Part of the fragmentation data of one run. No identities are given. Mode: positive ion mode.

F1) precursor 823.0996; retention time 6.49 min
81.066 15
108.083 17
115.072 10
117.086 53
137.105 41
138.111 11
157.122 16
166.128 23
175.131 100
195.147 15
204.156 23
233.173 26
262.195 14
273.210 11
291.222 22
292.223 9
302.214 11
337.107 15
367.263 13
425.303 12
465.346 13
737.501 13

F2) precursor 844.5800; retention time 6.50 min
87.043 2
157.098 2
175.131 3
186.122 2
214.134 3
215.143 5
273.194 2
301.163 2
302.211 2
365.143 2
737.492 2
796.553 2
834.917 1
841.105 2
841.630 2
841.709 2
841.905 2
842.112 5
842.255 2
842.596 9
842.667 3
844.580 100

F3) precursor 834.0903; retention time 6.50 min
115.072 30
117.087 30
175.131 100
215.146 36
233.178 28
244.174 36
272.175 33
273.185 66
273.694 27
293.198 25
301.199 28
302.210 51
331.212 32
387.243 38
389.267 29
445.276 24
447.298 53
619.401 22
679.451 25
737.506 29
830.558 36
831.620 33

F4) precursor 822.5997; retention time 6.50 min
87.040 33
101.091 29
108.082 43
115.071 22
117.085 62
137.105 16
157.120 28
166.125 47
175.133 100
176.139 14
195.146 14
204.152 48
224.166 17
233.172 84
262.200 24
291.216 53
320.738 16
329.255 14
349.260 15
425.307 20
483.353 16
715.525 22

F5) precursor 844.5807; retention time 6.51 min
101.091 1
108.082 1
117.090 2
157.118 1
175.128 2
318.223 1
331.238 2
360.245 2
447.292 2
505.342 1
622.440 1
681.474 1
737.511 2
834.095 1
841.100 2
841.597 5
841.910 1
842.105 7
842.247 2
842.593 9
842.918 2
844.582 100

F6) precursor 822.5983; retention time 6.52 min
87.037 18
108.083 32
115.071 50
117.087 74
137.103 64
157.118 13
159.129 12
166.128 37
173.112 16
175.129 94
176.136 18
195.150 22
204.153 25
224.167 21
233.174 100
234.177 14
262.194 35
291.216 41
291.721 11
320.240 21
425.310 16
599.431 11

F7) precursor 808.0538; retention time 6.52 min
87.040 13
101.058 10
117.087 19
156.101 7
157.117 7
166.124 10
176.141 7
195.152 7
207.127 9
233.167 8
294.205 7
333.178 7
337.107 8
356.915 6
365.141 12
371.229 10
426.318 6
447.298 8
737.499 15
800.549 9
806.547 9
808.048 100

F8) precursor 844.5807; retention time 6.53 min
99.076 2
117.087 2
175.129 1
215.144 2
337.260 1
349.242 1
365.143 1
447.291 2
505.338 1
506.341 2
563.377 3
621.411 1
679.485 2
737.492 1
749.422 1
840.000 1
841.108 2
841.600 3
841.920 2
842.100 2
842.591 4
844.580 100

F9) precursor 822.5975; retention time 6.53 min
87.040 10
99.076 18
101.092 23
115.072 38
117.087 82
137.103 31
157.122 27
159.137 14
175.130 98
195.147 18
204.152 59
233.173 100
234.177 17
258.159 11
262.195 50
263.193 9
291.215 61
291.718 18
321.239 10
349.256 20
425.308 12
541.395 12

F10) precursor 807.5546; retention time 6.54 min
81.026 16
87.038 24
101.052 11
117.087 13
137.105 17
166.124 23
175.132 30
231.161 11
233.174 20
233.205 9
279.857 10
365.129 13
369.122 12
492.423 10
505.332 10
621.439 18
744.596 10
803.563 13
804.033 13
805.063 13
805.701 10
807.546 100

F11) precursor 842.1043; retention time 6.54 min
117.087 100
168.977 17
173.120 19
175.129 39
177.116 27
186.122 17
244.168 24
273.187 22
389.251 18
409.298 17
447.287 39
505.333 17
505.361 22
525.354 18
526.364 28
621.408 23
622.418 34
643.138 18
737.480 19
795.550 28
834.606 18
842.096 98

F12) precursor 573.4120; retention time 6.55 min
171.109 8
175.070 9
204.090 12
205.011 8
237.108 8
257.176 9
299.164 8
337.049 9
337.106 33
365.139 16
438.286 9
482.242 12
543.891 10
553.468 9
570.374 9
570.468 14
570.609 10
570.719 56
571.048 61
571.390 35
571.726 11
573.411 100

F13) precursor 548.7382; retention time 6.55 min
108.081 58
115.072 13
117.088 100
118.091 15
138.108 14
159.094 14
166.126 35
169.118 13
173.115 13
175.129 17
195.146 13
233.174 28
261.107 12
269.242 33
293.295 23
305.148 14
337.102 34
385.007 12
396.951 12
493.998 15
546.101 14
546.168 14

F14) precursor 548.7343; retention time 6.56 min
87.039 55
99.077 55
108.082 52
115.072 87
117.087 100
135.110 15
137.105 63
157.119 43
166.126 62
175.128 39
195.141 12
233.171 48
235.177 16
269.250 20
291.217 47
298.340 16
308.287 18
337.104 27
425.296 19
494.004 19
546.441 22
546.921 12

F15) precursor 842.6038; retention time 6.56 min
101.090 32
115.073 36
117.088 49
175.135 47
186.124 65
206.139 42
215.142 28
273.189 58
291.217 20
313.198 27
331.054 26
389.270 26
407.301 27
505.331 50
619.418 20
621.423 29
735.496 20
833.589 24
839.657 65
839.907 23
840.681 39
842.605 100

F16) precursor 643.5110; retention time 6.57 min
99.040 4
116.951 3
175.129 3
252.996 3
278.132 3
297.216 3
305.134 3
319.157 3
325.194 5
327.139 6
337.114 6
361.157 3
365.133 3
371.041 3
414.750 4
513.010 3
589.034 3
608.419 3
622.752 3
639.374 3
641.490 18
643.512 100

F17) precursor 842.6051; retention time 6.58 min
99.074 28
117.084 37
175.130 80
186.123 49
215.140 46
233.174 33
251.833 20
293.218 22
331.210 23
389.260 25
447.295 23
505.333 34
563.371 43
621.423 36
679.471 68
680.458 27
737.512 23
795.555 39
805.344 22
839.656 100
840.649 28
842.608 66

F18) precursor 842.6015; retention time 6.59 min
79.050 24
99.070 26
117.088 49
157.099 29
157.123 32
175.133 38
177.112 32
186.120 69
233.171 30
244.164 30
371.239 24
389.279 28
429.272 26
447.296 49
505.346 27
563.379 26
621.404 27
679.467 31
737.506 25
835.078 24
839.655 100
842.606 64

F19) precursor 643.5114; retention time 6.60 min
99.077 1
117.087 1
133.082 1
135.077 1
173.119 1
217.100 1
233.170 2
322.237 1
325.127 1
325.291 1
329.158 1
333.311 1
337.102 1
338.100 1
340.674 1
379.348 1
389.260 1
479.148 1
519.342 1
640.531 1
641.491 7
643.512 100

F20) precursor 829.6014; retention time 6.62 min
117.084 18
157.122 19
159.138 14
166.092 11
175.129 16
233.177 35
235.157 12
244.168 31
273.183 23
389.249 14
447.290 26
563.370 15
621.412 18
679.473 19
718.039 12
737.510 20
738.498 16
771.130 13
795.537 17
796.546 12
827.589 12
829.598 100

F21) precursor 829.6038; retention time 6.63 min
81.026 19
87.038 37
99.074 13
101.053 15
108.084 13
117.086 35
157.102 20
157.123 16
175.134 32
186.129 19
195.148 14
206.140 38
215.144 61
273.185 19
291.222 15
305.868 14
447.309 18
619.418 16
621.420 17
679.465 18
737.491 18
829.606 100

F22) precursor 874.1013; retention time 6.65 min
118.089 5
157.104 9
159.111 7
215.134 6
217.103 16
261.272 7
273.171 6
290.158 8
302.714 6
309.278 8
330.925 6
360.253 7
407.207 6
462.305 6
528.330 5
563.375 8
658.346 5
836.074 6
863.999 5
871.613 7
872.594 51
874.109 100

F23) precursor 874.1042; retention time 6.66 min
157.101 4
185.113 5
217.104 9
224.165 4
244.163 6
261.132 5
321.201 4
377.170 6
388.218 5
389.774 6
467.298 4
505.343 7
531.701 4
548.270 4
564.374 6
603.404 6
869.599 4
871.462 4
871.637 14
872.103 7
872.593 39
874.102 100

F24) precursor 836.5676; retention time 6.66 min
87.039 15
99.076 18
117.084 9
137.101 10
157.130 9
174.159 8
175.136 9
207.016 8
207.127 8
224.168 11
244.169 12
264.182 9
267.175 10
302.250 8
309.285 8
325.221 17
564.388 8
621.411 13
738.456 9
795.544 8
832.626 13
836.567 100

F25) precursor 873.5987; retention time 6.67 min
81.030 2
99.076 2
176.143 2
186.122 3
200.116 2
309.236 2
362.264 3
363.914 3
387.239 2
408.754 2
505.328 2
563.376 2
616.841 2
621.420 3
622.083 2
853.575 2
869.690 4
870.646 3
871.131 6
871.269 2
871.629 8
873.602 100

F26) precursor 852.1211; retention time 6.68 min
87.038 14
101.053 13
108.082 39
115.071 71
117.086 71
137.102 41
157.120 35
166.125 48
175.131 100
204.149 27
223.061 13
233.175 64
244.182 15
291.218 29
320.236 15
349.264 16
371.094 14
373.096 14
407.798 15
425.316 19
465.338 17
657.478 15

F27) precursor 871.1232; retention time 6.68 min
97.000 41
101.092 58
117.088 100
176.140 51
186.134 50
210.990 38
273.165 46
333.036 38
365.157 38
447.291 49
505.329 51
505.859 41
564.385 63
637.409 40
826.336 50
842.247 41
854.016 41
854.575 49
863.644 47
867.645 54
867.715 53
871.122 71

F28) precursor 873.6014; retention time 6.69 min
87.042 2
99.079 2
158.981 1
195.151 2
214.138 2
217.099 2
273.189 3
389.248 2
398.275 2
563.383 2
564.365 2
621.405 1
737.529 2
849.103 2
863.122 2
869.673 2
870.625 2
871.128 6
871.578 2
871.630 11
871.695 2
873.602 100

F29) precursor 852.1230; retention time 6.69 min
87.039 23
99.073 21
101.093 34
115.069 17
117.087 53
137.106 30
157.121 24
158.123 13
159.135 15
166.125 26
175.131 100
204.154 29
233.173 42
262.196 28
263.199 12
291.217 28
367.267 14
416.308 13
425.313 13
483.356 13
541.398 19
600.451 12

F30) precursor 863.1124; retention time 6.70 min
81.027 41
101.092 38
115.073 54
117.088 72
175.131 81
186.123 81
215.143 43
233.171 53
244.166 90
273.186 100
302.206 84
331.230 57
389.258 42
447.298 53
505.339 76
563.375 70
621.432 41
622.420 40
679.461 51
737.502 67
859.078 79
859.580 49

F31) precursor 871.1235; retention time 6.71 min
81.027 42
186.119 32
231.156 23
233.180 41
244.155 32
291.234 22
302.207 18
313.194 20
331.233 31
371.242 50
389.254 34
448.300 22
604.407 20
621.422 21
641.435 28
737.500 27
737.533 25
793.516 26
853.570 24
863.108 26
869.604 20
871.112 100

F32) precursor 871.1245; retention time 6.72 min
99.074 30
101.088 21
115.072 39
117.090 19
157.100 23
175.126 26
191.025 22
244.162 35
311.260 22
325.220 21
331.204 42
447.274 21
476.842 20
505.348 21
563.362 22
679.442 21
736.477 20
795.554 25
823.450 20
854.535 24
863.600 25
871.121 100

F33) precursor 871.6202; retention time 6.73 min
157.099 18
157.121 18
175.136 18
233.176 21
389.248 17
390.243 13
418.291 14
447.289 27
485.865 13
563.372 22
621.415 40
679.463 33
680.458 16
737.504 19
739.512 23
795.531 27
796.547 19
853.455 16
868.472 16
869.332 13
869.667 24
871.627 100

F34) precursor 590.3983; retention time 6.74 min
117.087 16
164.078 11
189.003 14
193.774 14
194.108 12
233.109 15
253.162 11
279.118 12
290.150 13
297.174 11
310.309 15
337.099 20
496.844 20
501.810 11
503.323 13
505.332 13
559.023 12
563.370 12
575.600 11
577.502 12
587.416 11
590.403 100

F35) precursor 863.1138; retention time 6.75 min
101.092 23
115.072 26
117.087 53
157.102 25
157.119 42
175.131 53
186.123 65
215.145 100
244.166 88
273.187 71
302.208 51
331.227 63
360.250 36
447.295 48
505.338 46
563.375 53
621.416 50
679.459 43
737.500 29
738.504 26
795.544 38
859.579 34

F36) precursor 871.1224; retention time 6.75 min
117.089 41
157.121 37
186.126 41
215.144 35
233.172 52
261.173 26
273.184 28
447.286 28
447.319 34
467.813 28
476.371 35
496.831 28
505.334 41
646.470 28
679.458 89
737.501 100
738.493 29
739.523 33
795.542 37
836.220 28
862.621 35
871.132 96

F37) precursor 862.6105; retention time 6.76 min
99.076 24
117.087 62
157.100 38
157.120 33
175.130 38
186.123 47
215.143 85
244.166 100
264.182 27
273.187 83
302.208 52
331.226 43
389.264 32
447.302 32
505.337 36
563.380 32
621.419 43
677.444 25
679.457 41
737.499 33
738.504 24
859.077 39

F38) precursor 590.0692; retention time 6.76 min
101.094 7
116.074 7
138.055 13
155.075 8
171.036 7
193.016 10
193.776 11
206.141 8
232.112 22
234.114 7
249.055 9
261.048 11
262.127 10
271.158 9
329.676 8
406.244 11
406.815 9
458.198 7
481.219 10
504.936 8
587.497 13
590.069 100

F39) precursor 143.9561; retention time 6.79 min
74.927 5
85.939 4
114.957 22
115.960 3
116.967 5
117.978 4
121.962 100
122.967 3
125.094 5
127.062 5
131.958 16
132.963 9

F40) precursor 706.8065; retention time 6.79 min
115.071 5
117.087 3
137.092 4
175.132 4
227.197 4
247.828 6
280.196 4
286.867 4
291.212 4
337.106 6
365.134 100
365.177 4
366.139 19
621.415 4
666.365 4
679.449 5
701.258 5
702.552 4
703.559 14
704.467 3
704.559 9
706.815 15

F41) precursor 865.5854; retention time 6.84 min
115.073 26
117.090 15
157.102 15
159.135 15
175.133 15
186.120 34
215.145 31
233.172 25
244.175 30
273.185 27
302.709 29
331.231 30
340.234 19
360.248 16
447.299 17
503.320 19
564.385 14
621.421 16
795.545 19
861.590 23
863.091 14
865.588 100

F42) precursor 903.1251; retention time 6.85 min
99.076 6
117.089 5
157.124 7
175.133 5
264.178 5
349.273 5
351.125 5
390.772 6
433.316 6
592.216 5
711.449 5
807.513 5
843.273 6
898.876 6
898.970 5
899.131 9
899.640 18
900.134 13
900.644 11
901.151 8
901.612 100
903.122 93

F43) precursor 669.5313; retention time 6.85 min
81.068 7
139.108 14
143.074 7
152.093 6
164.990 5
195.987 6
233.147 5
235.127 5
269.244 6
337.103 7
337.180 6
349.291 6
358.112 5
359.260 5
365.138 18
395.749 5
396.380 7
418.261 6
654.664 5
666.144 6
667.539 13
669.523 100

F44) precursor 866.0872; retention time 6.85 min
81.026 12
101.054 17
101.090 16
115.076 16
117.089 27
157.097 16
157.123 12
159.134 15
215.146 13
244.162 19
273.192 10
302.205 12
343.090 10
398.268 9
561.367 10
563.375 10
621.426 10
862.619 9
863.100 17
863.615 12
864.125 12
866.086 100

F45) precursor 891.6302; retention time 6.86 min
87.041 21
99.077 28
115.071 21
175.133 32
186.122 55
214.140 23
215.143 60
243.156 20
244.166 72
273.183 34
301.204 22
302.204 32
389.246 24
447.305 23
563.372 27
621.416 28
679.470 23
795.548 24
796.545 21
887.610 45
888.106 100
888.598 53

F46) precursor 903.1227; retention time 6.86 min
145.104 4
186.052 5
205.143 3
207.142 3
215.145 3
302.198 3
337.104 5
339.229 3
360.253 4
395.380 4
445.277 3
564.391 3
814.530 3
848.793 4
899.630 9
899.704 3
899.937 3
900.151 11
900.660 10
901.155 5
901.617 39
903.126 100

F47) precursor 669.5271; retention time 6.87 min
166.127 5
169.050 5
209.008 6
211.103 6
220.014 6
233.155 7
271.830 5
325.199 6
365.137 14
366.141 4
377.183 5
438.161 5
586.970 5
589.245 5
594.010 4
641.027 5
654.418 6
666.933 5
667.041 5
667.388 8
667.544 16
669.528 100

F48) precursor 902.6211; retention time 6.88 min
115.073 4
175.130 4
186.124 6
206.138 3
215.152 3
235.157 2
389.252 3
505.330 3
677.479 3
737.489 3
737.543 3
844.566 3
850.655 3
866.062 2
867.491 2
895.023 3
899.691 3
899.946 3
900.146 4
900.593 3
900.650 10
902.621 100

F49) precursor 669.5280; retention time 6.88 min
109.096 5
125.066 5
131.082 5
137.072 5
157.121 6
158.990 6
179.104 5
199.040 5
207.137 5
217.025 5
233.151 6
267.058 5
282.211 6
309.017 6
311.287 6
311.353 7
365.149 9
366.139 6
609.199 5
667.544 14
667.702 5
669.528 100

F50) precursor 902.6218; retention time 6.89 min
115.071 3
175.133 2
215.146 4
233.171 2
235.155 1
273.188 2
291.216 1
323.892 1
371.196 1
505.335 2
614.069 1
621.418 3
791.206 2
795.548 3
854.581 1
892.129 1
899.137 2
899.618 2
899.691 1
900.152 8
900.649 10
902.621 100

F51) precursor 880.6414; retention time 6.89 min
99.075 35
101.091 16
108.072 13
117.088 80
137.106 37
157.118 30
173.114 13
175.130 100
176.133 17
195.151 24
204.153 23
217.101 20
224.170 11
233.173 83
258.165 13
291.218 47
292.213 14
316.201 12
347.228 11
349.257 22
378.780 12
639.493 12

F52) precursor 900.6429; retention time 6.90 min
99.076 67
117.088 55
138.958 52
206.139 50
215.150 73
233.186 53
243.156 100
291.222 62
317.192 55
428.014 62
448.298 58
460.312 50
505.331 83
563.378 52
621.429 85
630.438 52
679.456 90
718.784 55
853.577 90
866.380 55
896.442 53
899.138 87

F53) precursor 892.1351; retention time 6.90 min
101.094 30
117.087 56
157.121 43
175.132 40
186.122 49
206.137 45
215.146 49
233.172 40
244.165 100
273.188 57
302.208 74
389.260 39
447.296 35
505.334 53
563.388 45
621.418 44
679.457 41
737.507 35
795.537 44
853.587 43
888.093 41
888.598 72

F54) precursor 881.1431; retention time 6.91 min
87.040 28
99.077 32
108.082 68
115.073 40
117.088 53
137.104 28
157.122 43
166.125 50
175.130 72
204.154 34
217.105 25
231.167 13
233.173 100
262.193 34
291.217 69
320.246 22
349.257 16
367.267 15
407.296 30
425.314 16
657.478 14
715.510 11

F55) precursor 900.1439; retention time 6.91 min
87.036 28
117.095 32
157.112 37
186.132 26
204.155 23
215.146 23
239.151 22
302.202 37
331.735 21
337.752 28
391.344 22
447.289 26
503.297 26
505.343 32
577.518 30
621.418 33
639.393 22
679.451 24
894.551 31
897.676 43
897.732 24
900.142 100

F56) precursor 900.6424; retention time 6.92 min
99.075 28
115.074 33
117.085 57
157.120 32
186.124 48
206.146 35
233.173 41
244.162 52
255.154 39
302.212 36
303.207 28
505.352 65
563.384 84
592.434 30
597.187 31
679.469 75
680.462 28
715.473 27
737.498 33
795.531 27
853.583 53
900.643 100

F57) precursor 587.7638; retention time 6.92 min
79.060 18
87.039 14
108.082 17
115.066 12
117.087 100
135.096 13
137.102 27
137.161 9
157.118 12
166.127 18
170.993 9
175.132 40
195.147 21
204.148 20
233.171 32
291.213 15
309.228 12
339.284 10
411.369 9
558.016 60
585.080 15
586.045 43

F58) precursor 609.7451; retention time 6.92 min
81.026 18
99.078 17
117.087 12
157.068 10
175.132 17
193.771 11
207.183 10
219.058 10
262.132 18
267.158 11
273.192 10
306.211 11
365.138 24
419.288 10
429.109 10
466.286 11
483.243 15
529.406 22
545.579 11
592.583 12
599.349 11
609.744 100

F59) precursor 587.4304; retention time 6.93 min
87.040 20
99.077 36
108.082 82
109.083 10
115.071 17
117.087 100
133.082 9
137.103 31
157.123 9
166.128 23
175.131 73
176.135 13
233.172 41
234.173 11
309.226 10
412.365 13
475.989 11
483.362 14
521.355 10
558.013 24
559.016 10
587.430 10

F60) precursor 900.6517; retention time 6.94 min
117.092 37
157.105 45
302.214 54
340.233 64
389.272 48
429.397 40
447.289 91
448.288 38
563.171 39
564.374 51
573.945 39
619.403 50
621.433 55
679.453 100
711.184 35
738.517 48
796.532 68
853.578 38
895.756 35
898.176 57
899.145 63
900.645 86

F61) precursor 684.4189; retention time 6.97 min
79.060 10
101.089 10
108.084 12
117.086 29
137.108 9
157.119 9
175.134 21
338.106 9
339.106 10
365.140 23
367.139 14
401.132 13
457.183 15
513.253 48
569.315 34
570.323 14
625.380 100
626.383 57
627.391 14
681.453 10
681.563 67
682.572 52

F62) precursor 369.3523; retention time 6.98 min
83.081 55
85.096 39
93.064 28
95.081 100
105.033 39
123.111 71
135.113 57
136.057 34
147.109 46
149.130 60
161.130 58
163.146 35
179.178 33
189.162 40
247.247 30
250.964 30
260.113 33
284.997 43
309.149 30
313.291 36
354.307 40
367.146 91

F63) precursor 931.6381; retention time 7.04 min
87.042 9
117.087 6
193.771 5
215.141 10
264.183 7
273.184 17
331.223 11
516.379 5
619.397 5
718.488 5
795.538 5
894.020 6
927.524 5
927.651 5
928.426 5
928.573 6
928.758 5
929.166 14
929.238 11
929.664 30
929.994 6
931.639 100

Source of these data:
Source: Homo sapiens
Instrument: maXis
Material: skin
Clinical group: healthy
Project: DrugMetabolism
Repository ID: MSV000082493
